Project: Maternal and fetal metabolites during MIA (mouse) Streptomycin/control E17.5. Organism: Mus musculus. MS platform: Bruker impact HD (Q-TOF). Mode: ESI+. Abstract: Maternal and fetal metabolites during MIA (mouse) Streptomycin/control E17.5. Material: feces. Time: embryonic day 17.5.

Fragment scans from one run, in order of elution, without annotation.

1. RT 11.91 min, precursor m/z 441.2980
95.088|115
109.093|62
115.053|60
141.159|57
142.980|70
147.113|66
165.104|55
178.043|53
181.086|102
233.139|60
235.199|55
287.132|57
299.247|60
315.161|53
332.056|75
388.225|72
392.127|55
394.986|60
417.237|68
434.003|70
438.836|75
441.300|999

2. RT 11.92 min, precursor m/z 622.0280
111.048|65
159.041|84
232.932|63
251.162|73
288.860|79
309.238|80
319.221|91
348.254|117
349.959|96
351.270|66
366.273|65
393.984|73
539.978|65
540.997|72
573.358|82
618.537|120
619.366|259
619.479|166
620.407|94
620.459|100
620.509|84
622.028|999

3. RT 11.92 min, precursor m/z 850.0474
87.051|65
136.121|58
184.076|92
185.956|55
220.089|69
262.260|53
431.942|78
461.364|76
511.372|53
626.485|69
627.495|56
630.405|55
675.973|123
685.506|56
713.244|53
806.418|64
807.856|64
808.006|999
808.998|134
810.001|59
846.596|112
850.042|316

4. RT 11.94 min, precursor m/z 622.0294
173.117|73
216.105|62
233.173|93
244.939|64
245.938|54
307.266|70
348.264|70
430.000|52
521.369|55
540.013|95
573.358|79
574.445|54
599.484|58
618.483|77
619.318|58
619.366|276
619.428|79
619.489|182
620.367|154
620.474|100
620.514|115
622.030|999

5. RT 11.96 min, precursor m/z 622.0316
157.118|50
279.230|45
317.056|35
319.229|40
321.229|53
325.285|45
393.980|48
415.314|37
539.391|40
539.991|39
567.754|37
598.470|35
601.498|44
618.441|48
618.488|50
619.286|36
619.368|284
619.428|56
619.491|63
620.363|56
620.414|66
622.029|999

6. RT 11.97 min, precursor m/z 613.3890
95.085|48
134.104|29
145.063|32
219.219|31
237.221|84
266.243|34
294.247|108
295.244|47
351.313|34
369.314|55
399.286|69
460.334|31
571.369|51
575.228|30
595.440|31
595.492|65
596.475|43
610.406|62
611.392|75
611.538|138
611.888|64
613.385|999

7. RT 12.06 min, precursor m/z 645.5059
115.965|30
205.120|19
229.124|15
254.241|15
254.957|39
256.959|22
265.066|15
349.268|21
350.175|16
364.191|21
365.265|107
423.252|15
462.220|18
509.456|67
552.535|23
625.487|23
629.484|15
642.476|50
642.576|19
643.488|64
643.953|22
645.506|999

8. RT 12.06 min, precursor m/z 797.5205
133.108|28
135.118|41
145.059|38
175.128|39
184.073|90
204.155|27
250.058|30
291.218|49
335.259|60
417.240|30
487.316|29
519.298|116
538.516|65
563.361|28
619.439|28
793.306|32
793.498|96
794.493|85
794.621|30
795.504|44
795.545|50
797.516|999

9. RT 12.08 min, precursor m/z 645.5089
115.964|28
213.927|43
231.950|27
236.940|38
238.945|29
254.956|90
280.236|27
306.265|24
349.272|25
355.262|33
365.268|99
366.262|34
381.291|26
392.282|29
509.457|167
564.288|39
625.532|30
627.442|28
630.485|45
642.476|147
643.489|209
645.502|999

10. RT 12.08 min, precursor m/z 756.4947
87.045|71
101.094|20
117.091|15
184.071|66
203.128|31
313.271|37
337.107|25
417.240|23
453.322|16
704.472|18
704.981|20
710.498|28
733.483|101
734.001|50
734.488|19
735.507|16
752.534|17
753.493|20
753.572|21
754.016|214
754.517|200
756.494|999

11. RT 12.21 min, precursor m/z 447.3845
113.125|137
135.081|146
149.062|187
160.926|117
163.070|137
177.090|125
179.070|150
181.083|129
184.943|125
189.125|175
195.097|133
217.162|191
235.155|196
246.210|162
259.198|200
361.274|121
412.390|137
429.009|137
445.245|587
445.312|196
445.371|641
447.385|999

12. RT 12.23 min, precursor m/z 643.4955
117.092|95
156.992|58
177.053|69
213.934|79
231.937|180
236.946|107
254.954|186
279.193|59
313.281|59
342.208|59
363.256|177
366.207|63
381.259|82
564.256|68
629.492|55
640.414|157
640.457|135
640.906|86
641.338|74
641.405|98
641.474|442
643.491|999
